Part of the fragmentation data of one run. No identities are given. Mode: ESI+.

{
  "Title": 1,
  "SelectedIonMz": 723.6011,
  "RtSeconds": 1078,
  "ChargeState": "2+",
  "Mz": [723.6004, 495.2658, 60.0810, 496.2687, 551.3282, 439.2023, 552.3328, 607.3875, 608.3940, 440.2057, 59.0606, 383.1392, 58.0653, 68.1145, 61.0845, 219.3190, 57.0700, 117.5465, 61.3806, 64.7260],
  "RelativeIntensity": [100, 31, 24, 16, 13, 9, 9, 8, 7, 5, 4, 3, 2, 2, 1, 1, 1, 1, 1, 1]
}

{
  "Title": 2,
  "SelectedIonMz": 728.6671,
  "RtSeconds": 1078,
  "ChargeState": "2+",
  "Mz": [384.3259, 401.3512, 105.0698, 131.0854, 386.3421, 355.2986, 117.0698, 665.5928, 367.2993, 403.3658, 91.9979, 122.0964, 145.1008, 647.6376, 399.3372, 201.1632, 582.0941, 310.9225, 698.1907, 203.6665, 270.1852, 301.0815],
  "RelativeIntensity": [100, 39, 38, 22, 21, 17, 11, 9, 5, 5, 5, 5, 5, 5, 4, 4, 4, 3, 3, 3, 3, 3]
}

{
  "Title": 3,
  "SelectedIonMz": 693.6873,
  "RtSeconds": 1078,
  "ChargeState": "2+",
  "Mz": [100.1120, 411.4304, 381.3840, 675.6753, 184.0736, 409.4153, 383.3988, 117.1384, 394.4048, 364.3550, 83.0852, 392.3885, 91.9987, 185.0761, 250.9605, 59.0492, 272.5772, 144.7772, 266.2729, 251.9874, 53.4998],
  "RelativeIntensity": [100, 70, 67, 64, 38, 36, 30, 25, 21, 17, 8, 7, 6, 6, 6, 5, 5, 5, 4, 4, 4]
}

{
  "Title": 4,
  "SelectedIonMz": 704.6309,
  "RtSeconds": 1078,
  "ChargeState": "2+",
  "Mz": [386.3319, 385.3293, 704.6350, 105.0701, 359.3137, 402.3539, 358.3105, 384.3248, 387.3372, 403.3594, 131.0857, 360.3175, 106.0733, 404.3640, 401.3509, 132.0886, 184.0734, 91.9911, 369.3057, 495.2616, 376.3395, 375.3369],
  "RelativeIntensity": [100, 85, 72, 48, 42, 37, 30, 29, 28, 26, 25, 21, 18, 17, 16, 16, 14, 12, 12, 12, 11, 11]
}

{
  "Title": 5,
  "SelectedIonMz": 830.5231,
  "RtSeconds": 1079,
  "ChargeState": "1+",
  "Mz": [184.0733, 86.0963, 124.9998],
  "RelativeIntensity": [100, 8, 3]
}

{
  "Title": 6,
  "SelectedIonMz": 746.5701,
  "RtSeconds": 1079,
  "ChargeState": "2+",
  "Mz": [384.3257, 401.3522, 665.5963, 105.0699, 184.0734, 131.0854, 355.2994, 117.0699, 367.2990, 145.1011, 201.1637, 122.0965],
  "RelativeIntensity": [100, 57, 17, 15, 15, 14, 13, 12, 7, 5, 3, 3]
}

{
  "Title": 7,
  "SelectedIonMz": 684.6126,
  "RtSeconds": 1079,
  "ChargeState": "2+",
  "Mz": [385.3295, 384.3266, 105.0699, 648.6415, 382.3858, 100.1120, 383.3899, 131.0854, 402.3568, 401.3540, 118.0500, 386.3410, 117.0698, 145.1010, 356.3044, 381.3852, 101.1154, 355.2972, 384.3930, 384.3774, 122.0960, 387.3431],
  "RelativeIntensity": [100, 85, 65, 46, 40, 37, 35, 34, 30, 28, 24, 18, 18, 15, 14, 13, 13, 12, 10, 10, 10, 9]
}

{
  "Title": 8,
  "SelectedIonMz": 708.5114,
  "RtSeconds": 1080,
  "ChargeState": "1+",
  "Mz": [495.2657, 551.3280, 439.2030, 607.3905, 663.4526, 383.1405, 57.0699],
  "RelativeIntensity": [100, 60, 38, 36, 10, 7, 4]
}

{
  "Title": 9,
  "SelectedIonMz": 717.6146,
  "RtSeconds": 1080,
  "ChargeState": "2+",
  "Mz": [105.0698, 384.3256, 387.3449, 386.3406, 385.3288, 401.3517, 402.3570, 131.0852, 117.0699, 404.3723, 417.3462, 122.0964, 403.3675, 372.3250, 399.3349, 382.3116, 106.0732, 355.2987, 668.6168, 145.1008, 157.1008, 356.3003],
  "RelativeIntensity": [100, 94, 88, 72, 49, 37, 22, 22, 21, 20, 19, 18, 15, 13, 13, 12, 11, 11, 11, 8, 8, 8]
}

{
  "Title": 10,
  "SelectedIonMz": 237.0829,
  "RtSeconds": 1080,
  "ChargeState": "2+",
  "Mz": [116.9679, 195.0361, 134.9784, 152.9893],
  "RelativeIntensity": [100, 45, 9, 5]
}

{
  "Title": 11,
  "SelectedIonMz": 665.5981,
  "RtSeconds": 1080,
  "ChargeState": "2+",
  "Mz": [383.3990, 100.1120, 381.3836, 647.6444, 366.3727, 364.3566, 117.1385, 497.2701, 83.0853, 496.2692],
  "RelativeIntensity": [100, 97, 96, 67, 25, 21, 20, 6, 6, 5]
}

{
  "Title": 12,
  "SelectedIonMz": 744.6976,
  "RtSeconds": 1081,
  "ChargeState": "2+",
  "Mz": [386.3411, 384.3257, 105.0699, 401.3524, 403.3678, 400.3586, 131.0856, 355.2975, 60.0810, 414.3721, 122.0964, 667.6162, 117.0698, 59.0605, 399.3354, 145.1013, 382.3102, 431.3990, 95.0856, 367.2980, 187.1476, 417.3887],
  "RelativeIntensity": [100, 80, 52, 37, 24, 20, 14, 14, 12, 10, 9, 9, 9, 7, 5, 4, 4, 3, 3, 3, 3, 3]
}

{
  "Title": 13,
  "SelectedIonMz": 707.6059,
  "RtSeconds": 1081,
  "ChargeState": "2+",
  "Mz": [707.6060, 184.0733, 496.2684, 91.9914, 551.3304, 439.2010, 552.3371, 431.0583, 608.3998, 314.3401, 163.0571, 431.1943, 172.5764, 306.3595, 183.0607, 74.4127, 56.6900, 103.2373, 79.3278, 58.1477, 58.7027, 61.2666],
  "RelativeIntensity": [100, 11, 5, 4, 4, 3, 3, 2, 2, 2, 2, 2, 2, 2, 2, 2, 2, 2, 2, 2, 1, 1]
}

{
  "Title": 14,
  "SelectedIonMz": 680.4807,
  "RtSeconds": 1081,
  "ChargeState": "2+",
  "Mz": [495.2658, 551.3274, 439.2025, 607.3904, 100.1120, 383.1414, 382.3861, 663.4448, 381.3842, 57.0703, 272.4962, 355.3905, 185.4827],
  "RelativeIntensity": [100, 54, 39, 31, 9, 7, 7, 6, 6, 4, 4, 3, 3]
}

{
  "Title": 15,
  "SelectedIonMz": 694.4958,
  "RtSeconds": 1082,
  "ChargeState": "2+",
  "Mz": [495.2661, 100.1120, 676.6780, 381.3850, 551.3284, 411.4301, 439.2021, 607.3901, 412.4332, 382.3864, 117.1386, 364.3562, 394.4031, 184.0733, 395.4111, 101.1154, 675.6714, 663.4518, 383.3980, 383.1404, 365.3588, 409.4152],
  "RelativeIntensity": [100, 93, 47, 47, 46, 44, 37, 36, 32, 31, 17, 14, 14, 12, 12, 11, 10, 9, 9, 9, 8, 7]
}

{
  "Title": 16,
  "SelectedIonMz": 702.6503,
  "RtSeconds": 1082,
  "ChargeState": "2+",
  "Mz": [385.3291, 384.3257, 105.0699, 401.3525, 402.3558, 358.3100, 131.0854, 117.0698, 356.3034, 355.2986, 666.6022, 145.1010, 375.3353, 132.0893, 368.3025, 122.0963, 173.1324, 367.2981, 106.0733, 157.1010, 187.1480, 201.1633],
  "RelativeIntensity": [100, 97, 45, 42, 42, 37, 25, 23, 15, 15, 13, 11, 9, 7, 7, 6, 6, 6, 5, 5, 4, 4]
}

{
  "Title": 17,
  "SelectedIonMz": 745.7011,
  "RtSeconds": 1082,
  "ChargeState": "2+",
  "Mz": [384.3256, 387.3444, 105.0699, 386.3409, 385.3298, 401.3551, 402.3556, 131.0855, 404.3705, 117.0697, 60.0808, 403.3673, 106.0732, 400.3555, 668.6158, 356.3026, 355.3004, 415.3738, 665.5887, 122.0960, 145.1013, 414.3696],
  "RelativeIntensity": [100, 91, 83, 81, 74, 61, 37, 30, 28, 26, 21, 20, 18, 18, 16, 14, 12, 9, 8, 8, 8, 8]
}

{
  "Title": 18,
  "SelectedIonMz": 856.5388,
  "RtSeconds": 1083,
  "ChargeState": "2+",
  "Mz": [184.0733, 86.0964, 185.0771, 124.9997],
  "RelativeIntensity": [100, 7, 4, 3]
}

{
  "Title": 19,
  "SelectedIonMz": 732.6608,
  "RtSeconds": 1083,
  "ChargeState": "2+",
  "Mz": [387.3445, 384.3254, 386.3376, 105.0698, 388.3475, 385.3286, 401.3521, 403.3610, 402.3552, 184.0734, 106.0731, 404.3707, 405.3744, 117.0697, 131.0858, 669.6202, 355.2986, 122.0965, 356.3022, 145.1010, 132.0889, 665.5920],
  "RelativeIntensity": [100, 70, 69, 66, 64, 51, 35, 28, 28, 25, 22, 20, 16, 15, 15, 14, 10, 10, 10, 9, 7, 5]
}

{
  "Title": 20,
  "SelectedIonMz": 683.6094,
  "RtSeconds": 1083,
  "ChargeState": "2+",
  "Mz": [384.3255, 647.6346, 382.3865, 100.1120, 383.3899, 105.0698, 381.3836, 401.3530, 131.0854, 365.3607, 117.0698, 101.1154, 366.3644, 355.3003, 386.3420, 117.1384, 145.1009, 364.3575, 367.2982, 122.0965, 83.0856, 118.1422],
  "RelativeIntensity": [100, 85, 83, 58, 51, 37, 35, 25, 20, 19, 17, 16, 14, 12, 10, 10, 10, 10, 7, 5, 5, 4]
}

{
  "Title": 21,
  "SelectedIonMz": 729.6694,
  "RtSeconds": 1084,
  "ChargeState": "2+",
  "Mz": [384.3251, 105.0699, 412.3575, 401.3525, 385.3299, 386.3405, 131.0852, 117.0697, 402.3546, 429.3838, 387.3439, 184.0730, 355.2987, 122.0966, 666.6039, 145.1010, 383.3289, 187.1479, 484.2684, 356.3010, 693.6249, 367.2964],
  "RelativeIntensity": [100, 56, 46, 41, 40, 35, 27, 22, 21, 18, 17, 10, 9, 9, 9, 7, 7, 7, 6, 6, 6, 6]
}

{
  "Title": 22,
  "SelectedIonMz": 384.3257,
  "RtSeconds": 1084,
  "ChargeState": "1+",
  "Mz": [384.3262, 59.0493, 67.9970, 103.0752, 90.8630, 121.0646, 262.9793, 302.1377, 87.0444, 94.1042],
  "RelativeIntensity": [100, 73, 40, 39, 39, 38, 37, 37, 34, 31]
}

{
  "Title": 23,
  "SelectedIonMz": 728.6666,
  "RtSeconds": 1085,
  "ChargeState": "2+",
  "Mz": [384.3257, 401.3521, 386.3419, 105.0699, 131.0857, 117.0699, 665.5950, 355.2969, 403.3688, 122.0962, 145.1011, 81.0697, 382.3845, 647.6310, 272.2014, 417.3490, 399.3351, 382.3101, 187.1478, 449.8650, 367.2976, 214.6252],
  "RelativeIntensity": [100, 46, 42, 42, 16, 11, 11, 10, 9, 9, 8, 5, 5, 5, 5, 5, 5, 4, 4, 4, 4, 3]
}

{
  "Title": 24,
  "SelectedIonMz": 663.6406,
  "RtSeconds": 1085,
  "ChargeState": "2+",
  "Mz": [495.2655, 439.2029, 551.3285, 383.1401, 381.3832, 100.1119, 607.3900, 57.0701, 645.6284, 327.0762, 364.3570],
  "RelativeIntensity": [100, 54, 41, 22, 18, 12, 11, 7, 6, 5, 5]
}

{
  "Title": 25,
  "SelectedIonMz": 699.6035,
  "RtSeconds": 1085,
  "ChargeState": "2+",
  "Mz": [384.3254, 400.3591, 105.0698, 401.3531, 382.3094, 131.0857, 355.3000, 117.0695, 399.3389, 122.0963, 386.3408, 145.1011, 694.9225, 120.0811, 562.3115, 365.2819, 293.2202, 367.2968, 353.2798, 354.8899, 338.5703, 187.1492],
  "RelativeIntensity": [100, 85, 82, 40, 33, 28, 20, 17, 15, 15, 14, 12, 10, 10, 10, 10, 9, 9, 9, 9, 9, 8]
}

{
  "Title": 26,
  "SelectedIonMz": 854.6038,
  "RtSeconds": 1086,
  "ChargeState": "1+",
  "Mz": [184.0732, 86.0963, 124.9999],
  "RelativeIntensity": [100, 8, 3]
}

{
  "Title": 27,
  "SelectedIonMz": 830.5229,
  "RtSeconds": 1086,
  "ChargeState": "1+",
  "Mz": [184.0732, 86.0964, 124.9996],
  "RelativeIntensity": [100, 6, 4]
}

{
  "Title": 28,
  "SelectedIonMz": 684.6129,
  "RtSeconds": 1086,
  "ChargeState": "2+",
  "Mz": [385.3291, 359.0286, 384.3253, 105.0699, 383.3910, 648.6356, 382.3854, 131.0850, 100.1119, 91.0574, 386.3415, 118.0497, 402.3535, 117.0697, 401.3513, 356.3022, 239.0949, 73.0467, 355.0683, 285.0093, 299.0620, 355.2970],
  "RelativeIntensity": [100, 81, 72, 69, 47, 43, 41, 35, 34, 31, 29, 27, 27, 25, 21, 21, 19, 18, 18, 14, 13, 13]
}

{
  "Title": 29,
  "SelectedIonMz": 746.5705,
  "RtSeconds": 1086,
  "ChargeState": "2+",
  "Mz": [384.3255, 401.3520, 105.0698, 355.2992, 665.5981, 131.0855, 117.0698, 184.0733, 367.2983, 145.1010, 201.1634, 122.0966, 187.1478],
  "RelativeIntensity": [100, 49, 20, 14, 13, 13, 12, 10, 6, 4, 4, 3, 3]
}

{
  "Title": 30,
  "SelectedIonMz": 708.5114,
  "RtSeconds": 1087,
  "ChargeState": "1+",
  "Mz": [495.2656, 551.3287, 607.3910, 439.2031, 663.4557, 383.1426, 57.0700],
  "RelativeIntensity": [100, 58, 38, 36, 11, 10, 4]
}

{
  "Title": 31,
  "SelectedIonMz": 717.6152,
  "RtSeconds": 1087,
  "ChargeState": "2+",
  "Mz": [105.0698, 387.3442, 384.3257, 386.3412, 385.3292, 401.3525, 131.0854, 402.3564, 372.3256, 404.3694, 668.6143, 122.0963, 382.3093, 117.0700, 106.0732, 417.3452, 403.3671, 399.3385, 355.2998, 145.1015, 663.5781, 681.5823],
  "RelativeIntensity": [100, 98, 98, 76, 70, 45, 30, 27, 21, 21, 20, 19, 19, 19, 15, 14, 14, 14, 10, 9, 8, 8]
}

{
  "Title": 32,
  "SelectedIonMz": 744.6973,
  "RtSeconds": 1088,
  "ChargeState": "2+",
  "Mz": [384.3255, 386.3417, 105.0697, 401.3523, 414.3718, 403.3676, 355.2988, 400.3578, 60.0809, 131.0854, 117.0699, 122.0960, 431.3962, 667.6110, 59.0604, 184.0731, 145.1011, 95.0857, 173.1318, 382.3099, 69.0698, 81.0697],
  "RelativeIntensity": [100, 88, 64, 43, 38, 20, 15, 15, 14, 13, 11, 10, 9, 9, 8, 8, 7, 5, 4, 4, 4, 4]
}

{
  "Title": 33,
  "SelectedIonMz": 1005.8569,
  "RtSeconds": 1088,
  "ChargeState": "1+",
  "Mz": [1005.8554, 705.5892],
  "RelativeIntensity": [100, 90]
}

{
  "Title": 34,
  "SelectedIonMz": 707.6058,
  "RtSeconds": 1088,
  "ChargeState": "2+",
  "Mz": [707.6054, 184.0736, 91.9982, 695.2255, 402.7585, 97.4274, 211.0215, 109.2321, 67.9095, 53.7934, 81.3239],
  "RelativeIntensity": [100, 10, 6, 4, 3, 3, 3, 3, 3, 2, 2]
}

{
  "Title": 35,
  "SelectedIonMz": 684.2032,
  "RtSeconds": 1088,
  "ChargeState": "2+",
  "Mz": [384.3256, 359.0278, 382.3863, 647.6352, 105.0697, 91.0574, 383.3903, 100.1119, 239.0944, 381.3828, 401.3522, 385.3291, 167.0555, 355.0696, 225.0423, 73.0468, 285.0092, 131.0858, 429.0881, 101.1152, 299.0607, 365.3615],
  "RelativeIntensity": [100, 91, 73, 72, 56, 54, 53, 49, 37, 32, 32, 31, 29, 29, 27, 26, 26, 25, 23, 20, 19, 18]
}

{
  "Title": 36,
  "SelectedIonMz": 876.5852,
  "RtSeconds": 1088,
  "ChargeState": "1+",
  "Mz": [657.5455, 146.9816, 86.0963, 615.4978, 781.5325, 184.0734, 696.6207, 608.1431, 382.3843, 544.8236, 510.7935, 195.0364, 344.2639, 271.8295, 120.0202, 100.1112, 225.0437],
  "RelativeIntensity": [100, 74, 53, 43, 32, 16, 14, 12, 12, 11, 11, 10, 10, 10, 9, 9, 9]
}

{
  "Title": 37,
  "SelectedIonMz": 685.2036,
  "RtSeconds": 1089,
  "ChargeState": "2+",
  "Mz": [386.3412, 384.3256, 105.0698, 401.3515, 403.3672, 131.0854, 355.3000, 117.0696, 122.0963, 145.1013, 667.6067, 159.1165],
  "RelativeIntensity": [100, 55, 53, 19, 15, 13, 9, 8, 8, 5, 4, 3]
}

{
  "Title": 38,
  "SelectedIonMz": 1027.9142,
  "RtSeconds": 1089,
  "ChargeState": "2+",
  "Mz": [384.3258, 401.3520, 665.5992, 105.0698, 355.2992, 117.0700, 385.3279, 131.0854, 1054.6571, 145.1006, 695.7957, 208.4234, 882.9089, 156.2552, 103.5834, 82.6837, 97.8126, 119.6186, 88.7171, 111.4157],
  "RelativeIntensity": [100, 69, 36, 17, 15, 12, 10, 8, 8, 7, 6, 6, 6, 6, 5, 5, 5, 5, 5, 5]
}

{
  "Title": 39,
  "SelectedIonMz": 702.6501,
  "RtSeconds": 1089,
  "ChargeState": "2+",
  "Mz": [385.3290, 384.3257, 402.3556, 105.0697, 401.3521, 358.3101, 131.0854, 117.0699, 666.5984, 356.3019, 355.2995, 145.1010, 106.0730, 132.0889, 122.0964, 375.3363, 173.1319, 368.3022, 367.2998, 187.1479, 95.0855, 159.1167],
  "RelativeIntensity": [100, 86, 42, 40, 36, 26, 25, 20, 15, 14, 13, 9, 7, 7, 6, 5, 5, 5, 4, 4, 3, 3]
}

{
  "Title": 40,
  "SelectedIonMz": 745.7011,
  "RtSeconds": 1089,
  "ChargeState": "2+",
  "Mz": [385.3289, 384.3250, 105.0698, 387.3441, 386.3414, 401.3547, 402.3554, 415.3749, 131.0853, 414.3717, 404.3708, 91.9973, 106.0732, 431.3978, 117.0699, 355.2972, 184.0738, 60.0809, 403.3697, 122.0961, 59.0607, 145.1016],
  "RelativeIntensity": [100, 99, 86, 75, 57, 54, 33, 29, 27, 23, 19, 18, 16, 14, 14, 13, 13, 11, 11, 10, 10, 9]
}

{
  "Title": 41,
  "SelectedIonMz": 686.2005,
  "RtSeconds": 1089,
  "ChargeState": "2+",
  "Mz": [386.3412, 105.0698, 384.3255, 387.3447, 401.3525, 131.0853, 385.3293, 403.3694, 117.0698, 355.2981, 122.0963, 145.1012, 106.0732, 404.3696, 402.3543],
  "RelativeIntensity": [100, 69, 56, 30, 17, 14, 14, 13, 11, 10, 9, 6, 6, 4, 4]
}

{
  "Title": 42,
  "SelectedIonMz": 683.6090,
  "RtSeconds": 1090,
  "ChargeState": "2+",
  "Mz": [384.3256, 647.6354, 382.3866, 100.1120, 105.0698, 383.3897, 359.0279, 401.3520, 381.3836, 131.0853, 91.0575, 117.0699, 365.3607, 355.2996, 355.0714, 239.0935, 225.0428, 73.0469, 101.1150, 366.3629, 167.0550, 386.3416],
  "RelativeIntensity": [100, 67, 60, 47, 43, 42, 38, 29, 25, 23, 20, 17, 15, 14, 12, 12, 11, 11, 11, 11, 10, 10]
}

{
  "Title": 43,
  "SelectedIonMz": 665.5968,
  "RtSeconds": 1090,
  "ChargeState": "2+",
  "Mz": [381.3834, 383.3988, 100.1120, 647.6439, 366.3725, 364.3565, 117.1385, 83.0855, 384.3235],
  "RelativeIntensity": [100, 98, 93, 63, 23, 21, 18, 5, 3]
}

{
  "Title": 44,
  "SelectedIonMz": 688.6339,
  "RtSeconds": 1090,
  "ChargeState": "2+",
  "Mz": [387.3423, 386.3336, 105.0697, 388.3479, 385.3279, 688.6342, 358.3098, 106.0732, 389.3508, 384.3241, 361.0269, 404.3683, 91.0573, 402.3577, 117.0696, 355.1381, 131.0845, 121.0522, 447.1548, 107.0760, 147.6686, 74.0160],
  "RelativeIntensity": [100, 98, 96, 86, 49, 49, 48, 47, 36, 34, 30, 18, 15, 15, 15, 15, 14, 13, 13, 13, 13, 11]
}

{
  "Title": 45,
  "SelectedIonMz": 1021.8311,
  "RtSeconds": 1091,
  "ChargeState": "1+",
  "Mz": [1021.8306, 645.6281, 721.5686, 74.0929],
  "RelativeIntensity": [100, 8, 7, 4]
}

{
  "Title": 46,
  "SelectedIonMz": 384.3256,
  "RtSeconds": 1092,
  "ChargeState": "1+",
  "Mz": [103.0753, 384.3278, 59.0493, 88.0150, 57.0699, 333.3819, 55.8904, 117.1536],
  "RelativeIntensity": [100, 63, 59, 35, 34, 32, 30, 29]
}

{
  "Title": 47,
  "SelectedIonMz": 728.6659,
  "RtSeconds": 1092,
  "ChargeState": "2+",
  "Mz": [384.3259, 401.3515, 105.0699, 386.3412, 131.0854, 355.2974, 117.0699, 122.0965, 665.5893, 145.1020, 403.3640, 367.2997, 496.4116, 355.9474, 94.4345, 201.1614, 52.3349, 59.9868],
  "RelativeIntensity": [100, 41, 35, 24, 18, 16, 14, 9, 8, 7, 6, 6, 5, 5, 5, 5, 4, 4]
}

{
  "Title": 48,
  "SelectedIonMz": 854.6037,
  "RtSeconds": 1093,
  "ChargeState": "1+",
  "Mz": [184.0732, 86.0963],
  "RelativeIntensity": [100, 7]
}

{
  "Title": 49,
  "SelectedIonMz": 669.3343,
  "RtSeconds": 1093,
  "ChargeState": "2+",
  "Mz": [386.3424, 105.0699, 387.3445, 95.0858, 91.9910, 385.3273, 122.0964, 100.1118, 131.0860, 650.6503, 340.0056, 97.1011, 206.1424, 227.6111, 72.7901, 140.7519, 71.0856, 197.1541, 226.1946, 78.2074, 108.6015, 106.0738],
  "RelativeIntensity": [100, 99, 50, 25, 24, 19, 18, 17, 16, 16, 15, 14, 14, 13, 13, 13, 13, 12, 12, 12, 11, 11]
}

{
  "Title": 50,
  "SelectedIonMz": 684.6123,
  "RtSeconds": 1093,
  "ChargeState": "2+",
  "Mz": [385.3291, 384.3255, 359.0280, 105.0698, 648.6411, 91.0576, 131.0855, 382.3863, 383.3901, 402.3552, 117.0701, 239.0948, 355.0684, 73.0468, 225.0421, 100.1119, 167.0556, 118.0499, 401.3516, 384.3892, 429.0880, 386.3417],
  "RelativeIntensity": [100, 69, 68, 45, 37, 34, 27, 27, 25, 24, 24, 24, 20, 20, 20, 19, 16, 14, 14, 12, 12, 12]
}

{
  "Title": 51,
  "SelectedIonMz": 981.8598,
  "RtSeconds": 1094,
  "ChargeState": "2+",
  "Mz": [384.3246, 401.3510, 105.0697, 417.3458, 681.5884, 400.3190, 382.3108, 131.0858, 355.2997, 399.3364, 173.9491, 194.9665, 193.4348, 91.7207, 77.3181, 68.3657, 83.6914, 131.3153, 92.1870, 78.3910],
  "RelativeIntensity": [100, 56, 31, 22, 17, 16, 13, 13, 11, 11, 10, 9, 9, 9, 9, 8, 8, 8, 7, 7]
}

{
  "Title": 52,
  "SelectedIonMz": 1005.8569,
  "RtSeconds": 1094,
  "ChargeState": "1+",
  "Mz": [1005.8553, 705.5892],
  "RelativeIntensity": [100, 93]
}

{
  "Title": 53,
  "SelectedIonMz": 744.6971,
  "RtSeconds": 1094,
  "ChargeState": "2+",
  "Mz": [386.3413, 384.3261, 105.0698, 401.3517, 403.3676, 414.3717, 184.0732, 400.3581, 60.0809, 355.2997, 131.0852, 117.0697, 122.0963, 667.6097, 145.1016, 59.0605, 95.0856, 382.3097, 367.2993, 201.1644, 173.1324, 81.0696],
  "RelativeIntensity": [100, 73, 48, 39, 23, 20, 17, 14, 14, 12, 12, 9, 9, 7, 6, 5, 4, 4, 4, 4, 3, 3]
}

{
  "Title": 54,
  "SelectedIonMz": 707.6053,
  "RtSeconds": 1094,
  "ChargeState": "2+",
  "Mz": [707.6049, 184.0739, 91.9984, 695.6946, 482.9492, 103.1978, 174.1266, 88.9188, 59.0494],
  "RelativeIntensity": [100, 9, 7, 6, 5, 5, 4, 4, 3]
}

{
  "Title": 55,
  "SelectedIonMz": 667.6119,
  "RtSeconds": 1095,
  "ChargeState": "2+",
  "Mz": [386.3412, 105.0699, 100.1121, 649.6512, 383.3936, 382.3868, 384.4024, 384.3258, 385.4060, 381.3837, 101.1150, 117.1388, 117.0699, 366.3679, 131.0859, 365.3604, 367.3750, 355.2974, 122.0964, 83.0855, 401.3521, 145.1016],
  "RelativeIntensity": [100, 94, 79, 72, 51, 51, 50, 49, 33, 27, 23, 17, 14, 13, 13, 12, 10, 8, 8, 8, 8, 7]
}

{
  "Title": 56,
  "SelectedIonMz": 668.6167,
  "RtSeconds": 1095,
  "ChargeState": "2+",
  "Mz": [105.0698, 387.3446, 386.3399, 385.3279, 106.0733, 131.0855, 100.1120, 650.6497, 385.4037, 382.3867, 384.3263, 117.0698, 383.3884, 384.3972, 429.2370, 145.1012, 101.1156, 155.2882, 271.6326, 501.7513, 66.7867, 66.6610],
  "RelativeIntensity": [100, 68, 51, 35, 25, 24, 22, 22, 16, 16, 15, 13, 13, 12, 10, 9, 9, 9, 9, 8, 8, 8]
}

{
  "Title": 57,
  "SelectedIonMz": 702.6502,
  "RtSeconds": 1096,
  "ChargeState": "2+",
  "Mz": [385.3289, 384.3257, 402.3553, 105.0698, 401.3519, 358.3103, 131.0853, 117.0696, 666.6014, 356.3024, 355.2990, 145.1013, 375.3384, 122.0963, 132.0887, 201.1636, 106.0731, 367.2997, 368.3020, 187.1480, 173.1322, 95.0855],
  "RelativeIntensity": [100, 87, 50, 48, 42, 32, 27, 20, 16, 12, 12, 11, 8, 7, 6, 5, 5, 5, 5, 4, 4, 4]
}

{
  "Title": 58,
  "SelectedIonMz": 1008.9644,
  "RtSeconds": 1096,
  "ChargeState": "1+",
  "Mz": [645.6280, 381.3833, 100.1120, 364.3561, 707.5902, 117.1386, 708.5925, 706.5923],
  "RelativeIntensity": [100, 90, 32, 20, 6, 5, 4, 3]
}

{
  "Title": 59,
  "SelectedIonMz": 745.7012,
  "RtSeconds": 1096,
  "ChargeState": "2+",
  "Mz": [384.3255, 105.0699, 387.3449, 385.3292, 386.3413, 401.3556, 402.3564, 131.0854, 404.3702, 184.0734, 414.3735, 355.2993, 403.3677, 415.3737, 60.0809, 356.2991, 91.9915, 668.6088, 117.0697, 106.0728, 122.0965, 383.3171],
  "RelativeIntensity": [100, 75, 75, 70, 66, 60, 31, 27, 27, 23, 17, 17, 17, 15, 14, 14, 13, 13, 12, 12, 9, 8]
}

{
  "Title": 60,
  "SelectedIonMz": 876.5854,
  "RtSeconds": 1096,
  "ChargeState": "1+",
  "Mz": [657.5375, 146.9814, 86.0963, 615.4946, 781.5339, 460.6554, 410.9095],
  "RelativeIntensity": [100, 92, 60, 47, 35, 19, 17]
}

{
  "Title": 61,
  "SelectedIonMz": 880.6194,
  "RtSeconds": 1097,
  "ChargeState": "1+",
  "Mz": [184.0732, 86.0963, 195.0362, 124.9996],
  "RelativeIntensity": [100, 7, 5, 3]
}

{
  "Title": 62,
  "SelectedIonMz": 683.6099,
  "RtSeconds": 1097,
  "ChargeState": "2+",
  "Mz": [384.3253, 382.3868, 647.6348, 383.3897, 100.1120, 381.3835, 105.0698, 401.3523, 131.0853, 117.0697, 365.3609, 101.1153, 355.2993, 366.3611, 364.3586, 117.1384, 386.3412, 145.1010, 122.0963, 367.2991, 201.1633, 95.0856],
  "RelativeIntensity": [100, 90, 90, 58, 57, 35, 33, 29, 22, 19, 19, 18, 16, 13, 11, 10, 9, 8, 5, 5, 5, 4]
}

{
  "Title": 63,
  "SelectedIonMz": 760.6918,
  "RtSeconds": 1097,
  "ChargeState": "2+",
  "Mz": [184.0733, 86.0963],
  "RelativeIntensity": [100, 7]
}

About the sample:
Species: Homo sapiens
Instrument: Thermo Q Exactive Orbitrap
Sample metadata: treatment: 13C3 serine tracer; genotype: wild type; material: lung cancer cells; strain: A549; time: 24 hours; method: reversed phase C30, positive mode
Title: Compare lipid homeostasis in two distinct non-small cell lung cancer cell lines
